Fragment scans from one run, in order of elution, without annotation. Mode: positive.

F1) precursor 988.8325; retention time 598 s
strong (>30%): 973.721
medium (5-30%): 973.799
weak (<5%): 623.499 944.768

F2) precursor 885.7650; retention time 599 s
strong (>30%): 872.765 885.763
medium (5-30%): 59.062 574.489 575.492 601.508
weak (<5%): 600.505 849.695 855.733

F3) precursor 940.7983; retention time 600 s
strong (>30%): 88.113 603.533 914.809
medium (5-30%): 577.516 601.518 619.527 625.516 641.514 923.767

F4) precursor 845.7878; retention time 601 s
strong (>30%): 547.473 548.476 573.489 574.492 600.508 828.717
medium (5-30%): 546.460 550.492 576.507 599.504

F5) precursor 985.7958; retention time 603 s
strong (>30%): 946.777 985.795
medium (5-30%): 599.502 623.502 624.503 625.509 649.517 929.754

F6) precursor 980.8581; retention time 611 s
strong (>30%): 980.861
medium (5-30%): 102.128 908.769 963.726
weak (<5%): 561.488 563.504 587.501 601.519 655.493 891.742

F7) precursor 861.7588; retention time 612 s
strong (>30%): 547.470 549.486 573.486 575.501 601.516 861.758

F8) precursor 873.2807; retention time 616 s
strong (>30%): 573.486 575.500 576.503 599.501 600.506 601.516 602.520 856.744
medium (5-30%): 574.490 855.742

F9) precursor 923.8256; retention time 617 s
strong (>30%): 575.504 576.507 601.520 602.523 906.764
medium (5-30%): 578.522 623.504 624.507 626.523 650.524

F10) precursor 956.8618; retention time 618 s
strong (>30%): 102.128 942.848 956.862
medium (5-30%): 927.737

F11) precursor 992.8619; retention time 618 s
strong (>30%): 956.861 992.863
medium (5-30%): 88.113 942.846 956.770
weak (<5%): 927.743 939.765

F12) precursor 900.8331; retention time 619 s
strong (>30%): 600.506 601.511 602.521 603.525 883.765
medium (5-30%): 576.506 599.503 604.539 605.540 865.755

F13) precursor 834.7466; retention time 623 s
strong (>30%): 523.470 549.487 577.518 834.752
medium (5-30%): 184.073 537.485 551.501 561.486 575.503 822.751

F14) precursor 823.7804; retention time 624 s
strong (>30%): 524.477 549.489 550.493 578.524
medium (5-30%): 523.473 551.503 552.508 577.521

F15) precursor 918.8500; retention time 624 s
strong (>30%): 918.846
medium (5-30%): 88.114 587.503 589.518 601.518 613.891 614.893 886.785
weak (<5%): 599.504 869.758

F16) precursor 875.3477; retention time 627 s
strong (>30%): 575.500 576.504 577.514 578.518 601.515 602.519 603.532 604.535
medium (5-30%): 857.757 858.760

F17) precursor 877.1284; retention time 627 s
strong (>30%): 575.503 576.505 577.509 578.520 579.524 602.522 603.525 604.537 605.541
medium (5-30%): 601.519

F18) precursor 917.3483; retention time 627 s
strong (>30%): 612.884 613.891 917.343
medium (5-30%): 611.879 614.896 879.739

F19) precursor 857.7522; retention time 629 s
strong (>30%): 857.760
medium (5-30%): 367.336 369.351 575.505 577.521 601.519 688.605 839.749
weak (<5%): 545.495 603.531

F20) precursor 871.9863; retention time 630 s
strong (>30%): 857.758
medium (5-30%): 575.500 577.522 601.521 839.750
weak (<5%): 603.531

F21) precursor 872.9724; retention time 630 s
strong (>30%): 573.486 575.502 599.504 601.518 857.756
medium (5-30%): 551.504 576.503 577.520 603.538 855.742

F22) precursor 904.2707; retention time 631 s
strong (>30%): 601.517 603.529 604.531 605.539
medium (5-30%): 599.502 602.521 606.544 607.547 886.782 887.787

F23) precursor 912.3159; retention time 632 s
strong (>30%): 905.758
medium (5-30%): 912.315

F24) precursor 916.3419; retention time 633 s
strong (>30%): 611.879 612.886 916.341
medium (5-30%): 613.891
weak (<5%): 610.873 905.756 912.312 912.800

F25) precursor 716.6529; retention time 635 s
strong (>30%): 369.352 370.355 371.359 381.351
medium (5-30%): 395.367 702.618
weak (<5%): 699.603

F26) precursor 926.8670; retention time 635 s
strong (>30%): 577.518 603.532 627.532 653.549 909.789
medium (5-30%): 289.252 339.289 601.519 629.550 891.779

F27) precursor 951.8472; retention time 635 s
strong (>30%): 577.518 603.535 604.538 627.535 653.550
medium (5-30%): 606.552 629.550 652.539 909.785 934.794

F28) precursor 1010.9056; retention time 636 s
strong (>30%): 976.830
medium (5-30%): 102.128 629.551 631.562 655.564 955.773 955.838 959.804 1010.909

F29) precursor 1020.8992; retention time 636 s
strong (>30%): 976.830 1010.908
medium (5-30%): 88.113 629.550 651.522 655.558 955.788 960.740 1010.771 1020.900

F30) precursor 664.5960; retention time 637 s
strong (>30%): 369.351 371.358
medium (5-30%): 664.604
weak (<5%): 147.116 161.131 367.335

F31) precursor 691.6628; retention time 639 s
strong (>30%): 369.351 370.354
weak (<5%): 161.132

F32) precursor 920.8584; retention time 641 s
strong (>30%): 603.532
medium (5-30%): 601.516 605.544 920.856
weak (<5%): 265.252

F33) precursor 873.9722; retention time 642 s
strong (>30%): 603.534
medium (5-30%): 575.502 576.508 577.515 601.519

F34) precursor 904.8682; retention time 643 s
strong (>30%): 603.532 604.537 605.540
medium (5-30%): 601.520 602.524 606.555 607.556 887.799
weak (<5%): 631.558

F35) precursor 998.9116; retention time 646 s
strong (>30%): 631.564 978.849 998.906
medium (5-30%): 88.112 651.535 679.565 961.822
weak (<5%): 933.789

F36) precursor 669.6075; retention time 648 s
strong (>30%): 370.355 371.359 372.361
medium (5-30%): 369.351 383.367

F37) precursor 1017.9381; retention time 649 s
strong (>30%): 369.351 1017.935
medium (5-30%): 864.800
weak (<5%): 565.520 577.520 591.536 709.585

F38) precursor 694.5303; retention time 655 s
strong (>30%): 383.367
medium (5-30%): 369.351 370.356 371.357 579.533 680.629
weak (<5%): 161.132

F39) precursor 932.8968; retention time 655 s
strong (>30%): 604.539 605.542 631.564 632.570 633.574 909.787
medium (5-30%): 603.531 634.585 635.588 915.830

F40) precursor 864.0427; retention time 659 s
strong (>30%): 563.537 564.541 590.557
medium (5-30%): 565.551 566.558 578.518 589.554 592.573 604.537 846.796

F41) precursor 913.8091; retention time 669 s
strong (>30%): 913.809
medium (5-30%): 605.549 607.564 906.845
weak (<5%): 566.558 577.517 610.872 633.579 906.752 910.890

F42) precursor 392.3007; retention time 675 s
strong (>30%): 149.023 150.026 370.355
medium (5-30%): 167.033 168.037 280.163
weak (<5%): 279.160

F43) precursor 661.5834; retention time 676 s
strong (>30%): 369.351
medium (5-30%): 478.387 656.636 661.586

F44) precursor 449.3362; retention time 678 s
strong (>30%): 59.062
medium (5-30%): 102.127

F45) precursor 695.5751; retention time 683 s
strong (>30%): 369.351 695.572
medium (5-30%): 580.536 690.617
weak (<5%): 327.229 383.326

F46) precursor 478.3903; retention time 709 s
strong (>30%): 88.113
medium (5-30%): 413.266 478.388

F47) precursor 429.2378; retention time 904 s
strong (>30%): 165.090 429.240
medium (5-30%): 88.112 163.110 383.329
weak (<5%): 149.096 177.091 191.104 205.122 342.999

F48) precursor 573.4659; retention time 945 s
strong (>30%): 573.464
medium (5-30%): 59.062 513.246
weak (<5%): 356.279 415.273 471.198 538.491 556.392

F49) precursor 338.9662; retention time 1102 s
strong (>30%): 195.016 274.973 292.984 338.966
medium (5-30%): 98.975 158.997 177.006 190.952 237.027 256.133

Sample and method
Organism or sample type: Mus musculus
Study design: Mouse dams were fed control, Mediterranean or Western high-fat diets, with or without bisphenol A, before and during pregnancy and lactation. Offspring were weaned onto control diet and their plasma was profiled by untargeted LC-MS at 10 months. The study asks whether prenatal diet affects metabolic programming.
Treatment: maternal Mediterranean high-fat diet, no BPA
Time: 10 months
Material: plasma
Data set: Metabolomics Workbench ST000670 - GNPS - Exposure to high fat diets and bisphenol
